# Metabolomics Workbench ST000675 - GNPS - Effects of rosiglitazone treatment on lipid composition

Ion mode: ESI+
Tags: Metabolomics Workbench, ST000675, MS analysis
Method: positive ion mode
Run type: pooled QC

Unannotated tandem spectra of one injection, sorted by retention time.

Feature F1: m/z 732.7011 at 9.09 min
370.355 Th, 999
371.358 Th, 658
732.698 Th, 653
369.352 Th, 495
697.576 Th, 440
88.115 Th, 112
161.134 Th, 70
203.179 Th, 56
646.650 Th, 50
149.129 Th, 50
184.072 Th, 45
286.259 Th, 40
179.185 Th, 32
327.226 Th, 31
368.349 Th, 29
147.115 Th, 29
355.064 Th, 29
257.231 Th, 27
714.623 Th, 27
165.164 Th, 26
162.138 Th, 26
148.119 Th, 25
233.227 Th, 23
258.235 Th, 22
247.234 Th, 21
193.193 Th, 21
244.212 Th, 21
216.188 Th, 20

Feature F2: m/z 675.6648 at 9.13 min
640.628 Th, 999
360.352 Th, 879
675.668 Th, 236
658.638 Th, 25

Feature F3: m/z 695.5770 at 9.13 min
695.580 Th, 999
580.537 Th, 676
369.351 Th, 348
309.237 Th, 65
327.250 Th, 47
678.526 Th, 45
407.296 Th, 34
161.129 Th, 33
147.116 Th, 23
367.333 Th, 23
243.209 Th, 22
579.530 Th, 22
175.150 Th, 15

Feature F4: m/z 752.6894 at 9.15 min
752.679 Th, 999
88.114 Th, 217
369.364 Th, 36
365.150 Th, 34
384.176 Th, 25
361.285 Th, 24
523.479 Th, 23
59.063 Th, 18
366.150 Th, 14
88.082 Th, 7

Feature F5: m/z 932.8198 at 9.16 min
932.808 Th, 999
897.762 Th, 111
577.520 Th, 64
633.501 Th, 50
615.496 Th, 41
641.521 Th, 34
623.491 Th, 21
659.502 Th, 21
915.742 Th, 20
603.533 Th, 18
631.489 Th, 17
605.568 Th, 16
597.492 Th, 16
88.114 Th, 15
631.512 Th, 12
579.549 Th, 12
659.535 Th, 11
369.349 Th, 10
293.218 Th, 9
633.533 Th, 8
579.527 Th, 8
59.062 Th, 6
59.070 Th, 5
915.684 Th, 5

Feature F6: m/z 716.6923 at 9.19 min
716.690 Th, 999
59.063 Th, 200
714.400 Th, 7
59.089 Th, 6

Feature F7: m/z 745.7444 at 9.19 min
745.740 Th, 999
88.113 Th, 679
88.079 Th, 90
687.576 Th, 43
687.541 Th, 29
370.353 Th, 24
604.538 Th, 20
369.350 Th, 16

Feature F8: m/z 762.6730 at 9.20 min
680.620 Th, 999
465.393 Th, 272
519.441 Th, 182
491.407 Th, 179
573.490 Th, 172
545.455 Th, 167
702.601 Th, 73
463.379 Th, 58
745.628 Th, 43
547.468 Th, 36
263.236 Th, 23
184.071 Th, 22

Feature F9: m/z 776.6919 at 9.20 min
776.685 Th, 999
88.113 Th, 267
577.513 Th, 96
640.627 Th, 82
577.530 Th, 48
503.388 Th, 42
716.550 Th, 32
716.468 Th, 29
369.345 Th, 26
716.583 Th, 22
682.630 Th, 21
759.541 Th, 15
102.091 Th, 8
758.579 Th, 7

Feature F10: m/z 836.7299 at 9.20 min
836.726 Th, 999
563.468 Th, 414
549.489 Th, 310
537.453 Th, 303
591.499 Th, 219
523.474 Th, 159
565.483 Th, 144
819.697 Th, 75
819.624 Th, 73
515.403 Th, 73
551.506 Th, 69
619.541 Th, 68
597.494 Th, 44
521.465 Th, 37
573.485 Th, 32
819.726 Th, 31
539.416 Th, 31
313.294 Th, 30
491.396 Th, 29
577.489 Th, 27
577.514 Th, 27
535.449 Th, 24
625.512 Th, 24
229.181 Th, 21
184.076 Th, 21
687.548 Th, 20
553.517 Th, 18
551.475 Th, 13

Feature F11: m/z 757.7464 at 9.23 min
757.740 Th, 999
697.577 Th, 550
337.239 Th, 249
100.114 Th, 161
338.241 Th, 117
669.555 Th, 52
369.355 Th, 39
696.584 Th, 37
696.553 Th, 32
669.569 Th, 31
356.266 Th, 31

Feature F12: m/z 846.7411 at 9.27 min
846.736 Th, 999
829.715 Th, 129
102.130 Th, 114
688.571 Th, 96
759.574 Th, 87
551.501 Th, 75
573.496 Th, 65
786.578 Th, 63
829.749 Th, 45
369.351 Th, 30
261.222 Th, 27
577.513 Th, 25
313.290 Th, 25
688.603 Th, 22
184.068 Th, 21
590.490 Th, 19
277.224 Th, 18
687.549 Th, 18
786.531 Th, 17
758.585 Th, 17
661.618 Th, 16
536.484 Th, 14
687.590 Th, 12
128.953 Th, 12
589.496 Th, 11
100.114 Th, 10
429.378 Th, 10
829.672 Th, 9

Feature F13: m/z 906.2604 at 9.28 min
906.259 Th, 999
429.089 Th, 231
355.070 Th, 152
341.018 Th, 72
281.051 Th, 52
221.085 Th, 47
503.107 Th, 18
295.103 Th, 18
207.031 Th, 16
415.038 Th, 15
889.228 Th, 13
267.000 Th, 10
400.986 Th, 10
147.066 Th, 9
577.128 Th, 7
489.057 Th, 7
475.008 Th, 6
369.124 Th, 6

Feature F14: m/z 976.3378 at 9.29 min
976.342 Th, 999
88.114 Th, 401

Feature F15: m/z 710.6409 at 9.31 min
710.638 Th, 999
369.353 Th, 475
551.504 Th, 346
437.363 Th, 170
341.210 Th, 161
342.217 Th, 129
675.602 Th, 103
370.355 Th, 92
371.354 Th, 60
692.615 Th, 57
647.562 Th, 45
367.340 Th, 42
692.640 Th, 39
549.474 Th, 26
368.340 Th, 24
708.324 Th, 14
693.527 Th, 14
306.256 Th, 14

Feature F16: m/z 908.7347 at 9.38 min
908.745 Th, 999
597.485 Th, 285
599.502 Th, 139
891.699 Th, 104
623.511 Th, 44
601.514 Th, 40
429.090 Th, 34
587.459 Th, 31
88.112 Th, 28
341.009 Th, 27
431.085 Th, 22
356.065 Th, 21
891.744 Th, 20
355.067 Th, 18
577.514 Th, 16
573.494 Th, 16
337.263 Th, 14
585.461 Th, 14
221.090 Th, 12
621.487 Th, 12
343.012 Th, 11
625.505 Th, 10
221.081 Th, 10
601.539 Th, 10
587.439 Th, 10
342.019 Th, 9
430.083 Th, 8
281.050 Th, 8

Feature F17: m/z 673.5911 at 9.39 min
369.353 Th, 999
673.590 Th, 924
367.341 Th, 159
305.254 Th, 63
175.152 Th, 50
203.173 Th, 44
135.116 Th, 44
215.179 Th, 37
147.113 Th, 35
161.132 Th, 34
243.210 Th, 32
273.258 Th, 27
229.205 Th, 25
191.182 Th, 23
299.272 Th, 22
287.288 Th, 21

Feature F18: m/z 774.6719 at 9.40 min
774.678 Th, 999
88.113 Th, 167
715.438 Th, 40
264.270 Th, 40
490.459 Th, 38
355.066 Th, 36
689.601 Th, 23
518.500 Th, 22
591.535 Th, 21
492.468 Th, 19
479.408 Th, 19
111.086 Th, 18
112.095 Th, 14
529.407 Th, 10
518.485 Th, 10
184.081 Th, 6

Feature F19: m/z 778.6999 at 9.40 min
743.623 Th, 999
221.048 Th, 247
473.327 Th, 245
761.653 Th, 119
761.615 Th, 92
725.617 Th, 87
480.414 Th, 85
237.042 Th, 85
193.016 Th, 51
164.990 Th, 50
491.337 Th, 50
710.382 Th, 45
478.398 Th, 43
116.144 Th, 39
481.417 Th, 37
88.116 Th, 36
760.641 Th, 35
489.314 Th, 31
743.724 Th, 31
209.020 Th, 30
719.589 Th, 30
461.279 Th, 27
235.029 Th, 26
603.518 Th, 24
731.601 Th, 23
602.500 Th, 21

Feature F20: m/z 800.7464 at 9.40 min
782.740 Th, 999
800.747 Th, 296
718.594 Th, 253
502.494 Th, 232
264.267 Th, 196
718.621 Th, 145
543.449 Th, 123
783.648 Th, 66
579.539 Th, 65
520.496 Th, 62
479.408 Th, 59
481.427 Th, 52
503.401 Th, 46
467.418 Th, 44
599.503 Th, 33
545.465 Th, 32
541.414 Th, 31
527.361 Th, 23
479.428 Th, 22
236.243 Th, 21

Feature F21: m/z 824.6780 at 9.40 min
824.686 Th, 999
601.518 Th, 163
525.402 Th, 119
527.402 Th, 105
718.608 Th, 74
520.517 Th, 57
603.538 Th, 51
161.129 Th, 47
551.471 Th, 35
806.563 Th, 34
806.718 Th, 25
551.446 Th, 21
501.387 Th, 20
264.267 Th, 19
771.730 Th, 16
765.614 Th, 16
718.563 Th, 16
575.495 Th, 14
573.505 Th, 14
527.423 Th, 14
184.073 Th, 12
129.099 Th, 10

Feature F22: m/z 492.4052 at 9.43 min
102.128 Th, 999
363.170 Th, 272
475.296 Th, 269
419.240 Th, 207
307.108 Th, 189
251.050 Th, 121
411.086 Th, 106
425.111 Th, 72
411.106 Th, 49
475.197 Th, 46
457.170 Th, 45
367.020 Th, 40
475.323 Th, 23

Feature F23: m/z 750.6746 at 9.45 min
750.669 Th, 999
549.491 Th, 153
88.113 Th, 142
493.425 Th, 32
563.508 Th, 31
451.375 Th, 31
477.404 Th, 24
577.512 Th, 23
477.384 Th, 23
479.403 Th, 21
575.497 Th, 18
505.423 Th, 13
491.406 Th, 11
591.532 Th, 11
521.465 Th, 10
465.388 Th, 10
733.623 Th, 9
509.462 Th, 9
495.440 Th, 9
467.400 Th, 8
453.397 Th, 8
449.372 Th, 8
617.553 Th, 6

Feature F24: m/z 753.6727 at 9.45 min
753.664 Th, 999
59.064 Th, 101
369.348 Th, 21

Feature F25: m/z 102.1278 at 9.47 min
102.130 Th, 999
60.049 Th, 456
58.068 Th, 189
60.085 Th, 140
74.099 Th, 136
72.083 Th, 33
57.073 Th, 10

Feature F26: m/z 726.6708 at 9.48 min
726.665 Th, 999
509.455 Th, 271
467.409 Th, 252
481.431 Th, 251
453.390 Th, 106
537.488 Th, 105
439.378 Th, 64
88.115 Th, 58
453.408 Th, 53
523.467 Th, 46
495.455 Th, 24
211.203 Th, 17
709.602 Th, 17
537.518 Th, 14
481.461 Th, 7

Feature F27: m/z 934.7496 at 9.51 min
934.759 Th, 999
623.502 Th, 320
625.516 Th, 178
917.727 Th, 125
613.485 Th, 68
615.497 Th, 44
88.116 Th, 40
339.292 Th, 37
770.621 Th, 36
647.485 Th, 31
874.621 Th, 28
899.725 Th, 21
769.630 Th, 19
770.642 Th, 17
753.571 Th, 15
749.446 Th, 15
731.412 Th, 15
649.523 Th, 14
917.779 Th, 12
917.612 Th, 12
849.753 Th, 12
651.548 Th, 11
635.463 Th, 10
627.553 Th, 10
621.504 Th, 10
337.281 Th, 10
59.062 Th, 8
337.265 Th, 8

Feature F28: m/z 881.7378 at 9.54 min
881.735 Th, 999
796.647 Th, 129
59.064 Th, 52
579.530 Th, 26
769.640 Th, 20
864.659 Th, 19
821.578 Th, 17
863.675 Th, 14
590.518 Th, 14
625.526 Th, 13
837.631 Th, 13
551.510 Th, 11
845.604 Th, 11
774.554 Th, 10
608.479 Th, 8
864.700 Th, 8
577.530 Th, 8
563.488 Th, 8
577.514 Th, 7
846.761 Th, 6
797.640 Th, 6
565.514 Th, 5

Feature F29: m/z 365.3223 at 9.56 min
365.324 Th, 999
197.128 Th, 130
304.971 Th, 129
282.150 Th, 124
203.052 Th, 119
157.103 Th, 93
171.119 Th, 72
131.096 Th, 42
205.192 Th, 26
185.133 Th, 25

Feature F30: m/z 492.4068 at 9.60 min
102.129 Th, 999
492.407 Th, 334
475.296 Th, 171
475.187 Th, 150
419.224 Th, 80
397.080 Th, 78
363.178 Th, 62
88.115 Th, 49
383.245 Th, 38
363.165 Th, 25
307.105 Th, 23

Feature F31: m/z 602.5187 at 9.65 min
602.518 Th, 999
88.113 Th, 461
600.608 Th, 51
212.107 Th, 30

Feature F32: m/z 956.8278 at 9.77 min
874.702 Th, 999
798.651 Th, 116
898.697 Th, 115
88.112 Th, 98
921.772 Th, 84
637.515 Th, 73
924.706 Th, 55
611.505 Th, 54
939.844 Th, 48
659.549 Th, 46
897.679 Th, 43
619.571 Th, 36
798.714 Th, 31
797.594 Th, 31
798.667 Th, 27
921.820 Th, 22
898.725 Th, 22
797.619 Th, 20
772.611 Th, 20

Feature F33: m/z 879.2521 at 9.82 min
355.074 Th, 999
797.677 Th, 980
371.086 Th, 617
371.113 Th, 507
341.020 Th, 475
430.092 Th, 443
429.087 Th, 442
445.118 Th, 394
372.105 Th, 283
356.071 Th, 277
598.486 Th, 261
281.057 Th, 246
223.069 Th, 239
297.074 Th, 230
102.130 Th, 189
281.040 Th, 173
357.060 Th, 151
103.138 Th, 81
88.116 Th, 25

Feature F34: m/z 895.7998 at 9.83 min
598.493 Th, 999
600.509 Th, 780
878.734 Th, 735
597.489 Th, 503
599.505 Th, 397
596.477 Th, 118
860.721 Th, 87
595.476 Th, 56
261.222 Th, 39
337.274 Th, 35
602.522 Th, 32
263.238 Th, 23
601.521 Th, 21
877.727 Th, 20
262.225 Th, 20

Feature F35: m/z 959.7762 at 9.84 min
959.788 Th, 999
899.669 Th, 528
874.695 Th, 208
901.711 Th, 70
900.667 Th, 52
59.065 Th, 33
597.485 Th, 25
900.637 Th, 17
88.115 Th, 16
899.796 Th, 12
839.639 Th, 12
521.459 Th, 12
798.661 Th, 12

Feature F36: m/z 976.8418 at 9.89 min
976.833 Th, 999
100.115 Th, 125
610.431 Th, 82
636.450 Th, 50
820.691 Th, 38
635.469 Th, 34
88.111 Th, 31
74.098 Th, 29
273.182 Th, 22
916.699 Th, 20
83.089 Th, 18
610.472 Th, 16

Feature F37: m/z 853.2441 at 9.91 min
548.772 Th, 999
612.880 Th, 637
549.783 Th, 597
849.695 Th, 553
547.771 Th, 392
793.319 Th, 101
613.884 Th, 89
612.930 Th, 89
599.491 Th, 59
569.446 Th, 57
801.617 Th, 34
573.479 Th, 29
548.341 Th, 28

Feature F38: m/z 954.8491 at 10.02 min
954.841 Th, 999
102.129 Th, 174
74.100 Th, 23
355.061 Th, 16
371.105 Th, 13
847.539 Th, 9
88.113 Th, 7
369.352 Th, 7
937.728 Th, 7
447.129 Th, 7
100.116 Th, 6
60.085 Th, 6

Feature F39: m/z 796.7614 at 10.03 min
523.463 Th, 999
522.460 Th, 847
496.445 Th, 671
579.526 Th, 651
551.494 Th, 615
497.447 Th, 607
550.491 Th, 459
578.523 Th, 440
524.476 Th, 280
495.440 Th, 277
521.455 Th, 267
525.479 Th, 263
549.488 Th, 138
577.517 Th, 98
553.510 Th, 85
552.510 Th, 63
779.705 Th, 40
607.558 Th, 32
494.429 Th, 28

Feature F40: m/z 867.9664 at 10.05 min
88.114 Th, 999
89.117 Th, 301
849.716 Th, 218
799.667 Th, 217
580.527 Th, 208
550.490 Th, 195
549.487 Th, 170
579.523 Th, 165
850.762 Th, 151
553.516 Th, 132
599.498 Th, 127
607.546 Th, 107
116.145 Th, 77
102.130 Th, 67
578.526 Th, 65
552.527 Th, 59
766.557 Th, 52
594.492 Th, 46
582.526 Th, 45
578.510 Th, 45

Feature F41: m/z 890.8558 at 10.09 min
88.114 Th, 999
577.518 Th, 528
603.534 Th, 164
575.503 Th, 106
873.756 Th, 73
605.549 Th, 32
617.515 Th, 22

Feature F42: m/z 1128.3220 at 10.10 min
1128.313 Th, 999
429.091 Th, 122
355.070 Th, 115
281.051 Th, 48
1111.275 Th, 42
503.105 Th, 33
221.082 Th, 27
341.016 Th, 25
295.099 Th, 14
651.146 Th, 13
369.126 Th, 12
207.032 Th, 11
415.036 Th, 11
1111.329 Th, 7
147.064 Th, 7
267.001 Th, 7

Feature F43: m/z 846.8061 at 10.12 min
549.485 Th, 999
573.485 Th, 877
575.501 Th, 801
601.517 Th, 736
547.470 Th, 729
829.728 Th, 280
551.505 Th, 86
577.518 Th, 74
263.237 Th, 65
603.533 Th, 54
811.717 Th, 53
313.274 Th, 30
265.253 Th, 23
245.226 Th, 22
237.222 Th, 22
844.041 Th, 21

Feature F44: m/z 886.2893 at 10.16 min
886.294 Th, 999
581.834 Th, 611
613.888 Th, 335
564.505 Th, 255
867.841 Th, 245
877.729 Th, 106
877.703 Th, 96
580.826 Th, 96
867.813 Th, 75
582.849 Th, 62
614.888 Th, 60
563.481 Th, 50
337.269 Th, 45
868.763 Th, 44
590.531 Th, 42
588.516 Th, 42
597.488 Th, 39
868.729 Th, 36
288.247 Th, 31
589.518 Th, 30
587.501 Th, 30
265.275 Th, 28
626.527 Th, 28
563.509 Th, 26
625.533 Th, 25
612.502 Th, 24
599.511 Th, 24
598.504 Th, 24

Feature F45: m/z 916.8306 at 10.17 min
916.826 Th, 999
605.550 Th, 248
88.113 Th, 132
603.535 Th, 46
899.767 Th, 41
601.520 Th, 15
615.492 Th, 9
617.514 Th, 6
856.751 Th, 5

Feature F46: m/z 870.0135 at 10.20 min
88.113 Th, 999
782.548 Th, 993
852.750 Th, 345
768.610 Th, 328

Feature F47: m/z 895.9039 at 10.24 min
88.114 Th, 999
116.144 Th, 609
808.599 Th, 405
860.713 Th, 383
830.680 Th, 377
89.117 Th, 368
878.714 Th, 246
827.719 Th, 222
579.520 Th, 214
593.515 Th, 174
578.521 Th, 171
250.248 Th, 141
878.844 Th, 141
892.952 Th, 106
117.149 Th, 103
600.481 Th, 87
600.509 Th, 87
578.380 Th, 86
578.547 Th, 86
561.473 Th, 84
878.777 Th, 70
594.831 Th, 58
580.530 Th, 43

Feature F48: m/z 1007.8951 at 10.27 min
1007.882 Th, 999
102.130 Th, 116
88.115 Th, 42
601.510 Th, 40
577.508 Th, 32
625.521 Th, 27
903.706 Th, 16
626.518 Th, 16
127.090 Th, 15
177.016 Th, 13
947.692 Th, 10

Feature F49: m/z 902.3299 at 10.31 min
579.525 Th, 999
902.324 Th, 835
578.522 Th, 676
602.516 Th, 661
580.531 Th, 643
597.862 Th, 621
884.767 Th, 510
613.891 Th, 395
601.509 Th, 388
604.533 Th, 337
627.523 Th, 222
577.515 Th, 217
628.524 Th, 166
603.534 Th, 144
600.502 Th, 135
339.292 Th, 109
626.527 Th, 99
866.765 Th, 89
340.295 Th, 74
598.868 Th, 70
314.281 Th, 70
596.857 Th, 63
287.239 Th, 63
885.750 Th, 58
269.230 Th, 55
576.517 Th, 51
883.870 Th, 50
605.544 Th, 50

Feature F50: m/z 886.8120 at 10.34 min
589.520 Th, 999
599.504 Th, 642
587.506 Th, 548
868.850 Th, 494
869.764 Th, 456
591.537 Th, 390
601.522 Th, 325
613.521 Th, 192
565.520 Th, 138
563.504 Th, 134
575.507 Th, 107
264.270 Th, 103
577.526 Th, 101
573.486 Th, 74
603.544 Th, 71
586.590 Th, 57
327.297 Th, 50
627.527 Th, 48
612.619 Th, 47
339.290 Th, 47
261.221 Th, 41
615.535 Th, 34
851.767 Th, 32
606.618 Th, 32
585.497 Th, 31
537.478 Th, 27
559.486 Th, 26
263.237 Th, 25

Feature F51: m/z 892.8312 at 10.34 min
892.826 Th, 999
88.116 Th, 112
827.655 Th, 74
577.525 Th, 64
857.738 Th, 63
323.094 Th, 29
575.379 Th, 26
579.512 Th, 19
579.549 Th, 19
827.682 Th, 16
815.629 Th, 8
74.097 Th, 7
552.504 Th, 6
